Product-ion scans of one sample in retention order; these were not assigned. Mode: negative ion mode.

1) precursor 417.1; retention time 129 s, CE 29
208.0 100

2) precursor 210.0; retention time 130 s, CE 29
165.0 100,
164.1 23,
120.9 20,
120.0 12,
122.1 8,
191.0 8,
147.0 8,
146.1 6,
166.1 6,
189.9 4,
192.0 3

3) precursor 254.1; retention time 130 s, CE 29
208.1 100,
207.2 13,
234.9 4

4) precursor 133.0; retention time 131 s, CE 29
132.9 100,
114.9 8

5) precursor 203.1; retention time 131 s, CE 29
158.9 100,
115.9 28,
160.0 13,
186.0 12,
141.9 10,
157.1 4

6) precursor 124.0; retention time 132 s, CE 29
61.7 100,
79.6 82,
123.9 30,
104.9 14,
104.0 5,
59.9 3

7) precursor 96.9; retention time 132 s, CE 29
96.7 100,
52.7 4

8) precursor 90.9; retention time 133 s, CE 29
90.8 100,
74.9 1,
76.9 1

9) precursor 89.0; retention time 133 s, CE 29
88.8 100,
87.9 39

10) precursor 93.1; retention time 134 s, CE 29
92.8 100,
60.7 1,
73.0 1

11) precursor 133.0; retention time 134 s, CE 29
132.9 100,
114.8 4

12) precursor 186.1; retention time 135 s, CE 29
166.8 100,
167.9 48,
124.9 38,
146.9 38,
123.9 37,
147.9 32,
165.9 31,
91.6 24,
141.0 22,
90.6 18,
145.9 17,
148.9 16,
122.8 16,
154.9 14,
92.9 13,
122.0 12,
116.8 12,
115.9 10,
186.2 10,
136.0 9,
139.8 7,
134.9 7

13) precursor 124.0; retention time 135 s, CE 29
61.8 100,
79.7 64,
123.9 23,
105.0 10,
104.0 5,
78.6 3

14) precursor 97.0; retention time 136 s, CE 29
96.7 100,
52.8 2

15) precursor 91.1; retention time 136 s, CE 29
90.7 100,
89.9 16

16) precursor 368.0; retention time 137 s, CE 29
178.8 100,
350.1 80,
250.8 8,
142.8 4,
190.9 3

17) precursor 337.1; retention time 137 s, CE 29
173.0 100,
162.9 6,
174.0 3

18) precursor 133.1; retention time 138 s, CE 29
132.9 100,
114.9 5,
88.9 1

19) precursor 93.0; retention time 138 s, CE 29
92.7 100,
73.9 1

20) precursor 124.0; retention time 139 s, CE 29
61.8 100,
79.6 78,
123.8 20,
104.9 12,
103.8 4

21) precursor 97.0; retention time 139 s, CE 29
96.7 100,
52.7 3

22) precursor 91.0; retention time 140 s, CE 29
90.8 100,
88.9 1,
71.0 1,
72.9 1

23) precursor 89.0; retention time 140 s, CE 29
88.8 100,
87.8 20

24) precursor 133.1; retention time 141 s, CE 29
132.9 100,
114.7 5,
100.9 1

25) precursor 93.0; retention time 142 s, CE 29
92.7 100

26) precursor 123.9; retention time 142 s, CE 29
61.8 100,
79.6 62,
124.0 24,
104.9 8

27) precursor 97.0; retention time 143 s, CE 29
96.7 100,
52.8 3

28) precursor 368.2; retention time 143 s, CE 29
350.1 100,
178.9 7

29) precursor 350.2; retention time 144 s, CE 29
178.9 100,
142.9 19,
160.8 19,
118.9 18,
112.8 14,
170.0 9,
131.1 3

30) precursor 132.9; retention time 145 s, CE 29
132.9 100,
114.8 5,
88.9 1

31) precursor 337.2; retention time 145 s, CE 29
190.9 100,
172.9 11,
163.0 7

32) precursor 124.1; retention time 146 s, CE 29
61.7 100,
79.6 60,
123.9 21,
104.9 10,
78.6 5,
105.8 3

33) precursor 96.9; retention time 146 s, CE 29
96.6 100,
52.7 3

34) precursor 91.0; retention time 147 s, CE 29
90.7 100,
89.0 1,
74.9 1

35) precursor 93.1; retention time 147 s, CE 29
92.7 100,
60.0 1

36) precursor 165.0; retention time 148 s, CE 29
78.7 100,
146.9 87,
136.9 76,
165.0 69,
148.8 58,
120.9 37,
102.0 35,
132.8 30,
100.9 22,
73.8 18,
135.9 15,
92.9 15,
148.0 15,
133.8 14,
74.9 13,
119.0 12,
119.9 12,
114.7 10,
131.6 10,
102.9 10,
59.6 7,
149.8 7

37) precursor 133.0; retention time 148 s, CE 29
132.9 100,
114.9 5

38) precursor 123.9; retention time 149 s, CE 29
61.7 100,
79.7 77,
123.7 20,
104.9 8,
78.7 6,
103.9 5

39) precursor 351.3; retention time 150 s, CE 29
249.1 100,
333.1 22,
250.0 10,
231.0 9,
112.8 9,
334.0 3,
175.0 3

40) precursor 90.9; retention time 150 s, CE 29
90.9 100,
72.9 1

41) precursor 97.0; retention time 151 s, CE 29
96.7 100,
52.7 2

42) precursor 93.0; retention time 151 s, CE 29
92.7 100,
60.9 1,
73.0 1

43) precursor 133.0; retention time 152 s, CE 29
132.9 100,
114.9 5,
114.2 1,
100.9 1,
88.9 1

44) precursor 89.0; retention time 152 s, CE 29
88.8 100,
59.0 1,
70.9 1

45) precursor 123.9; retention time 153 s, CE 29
61.7 100,
79.6 67,
123.8 34,
104.9 12,
78.6 6,
103.8 4,
105.8 3

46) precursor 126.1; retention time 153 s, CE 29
125.9 100,
125.0 11

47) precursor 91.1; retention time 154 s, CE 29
88.9 100,
73.0 9

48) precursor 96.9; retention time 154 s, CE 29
96.7 100,
52.8 4

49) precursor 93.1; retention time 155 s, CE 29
73.9 100,
71.9 9

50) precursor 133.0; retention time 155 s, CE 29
132.9 100,
114.9 6,
88.9 1

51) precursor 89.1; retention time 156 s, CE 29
88.8 100,
87.7 17

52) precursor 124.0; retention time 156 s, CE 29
61.7 100,
79.7 71,
124.0 32,
105.0 11,
79.0 5,
103.9 3,
106.0 3

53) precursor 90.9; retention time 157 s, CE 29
90.9 100,
89.9 14

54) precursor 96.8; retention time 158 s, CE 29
96.8 100,
52.8 4

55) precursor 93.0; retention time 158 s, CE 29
92.8 100,
73.9 1

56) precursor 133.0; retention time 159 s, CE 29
132.9 100,
114.9 6,
88.9 1,
113.9 1

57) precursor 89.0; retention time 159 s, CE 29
88.8 100,
87.9 32

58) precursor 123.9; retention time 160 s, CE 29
61.8 100,
79.8 56,
123.9 29,
79.1 22,
104.9 10,
103.9 5

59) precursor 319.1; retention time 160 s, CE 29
137.9 100,
183.9 66,
181.9 33,
182.9 10,
275.0 9,
301.0 7,
257.0 4

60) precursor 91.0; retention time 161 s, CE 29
90.7 100,
70.9 1

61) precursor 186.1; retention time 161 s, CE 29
167.0 100,
124.0 54,
124.9 49,
147.9 38,
147.0 33,
168.0 31,
166.0 28,
140.9 25,
91.9 24,
115.8 19,
92.8 17,
149.0 16,
121.9 14,
90.8 13,
116.9 10,
122.9 10,
88.9 9,
154.8 8,
142.0 8,
134.9 8,
89.8 8,
186.1 8

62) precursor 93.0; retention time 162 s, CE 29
92.8 100,
74.0 1,
73.0 1

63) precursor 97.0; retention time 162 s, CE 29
96.7 100,
52.7 3

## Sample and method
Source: Nicotiana tabacum
Strain: White Burley
Method: LC-MS negative ion mode, Thermo LTQ
Material: leaf
Project: M-CMV infected Nicotiana tabacum
Repository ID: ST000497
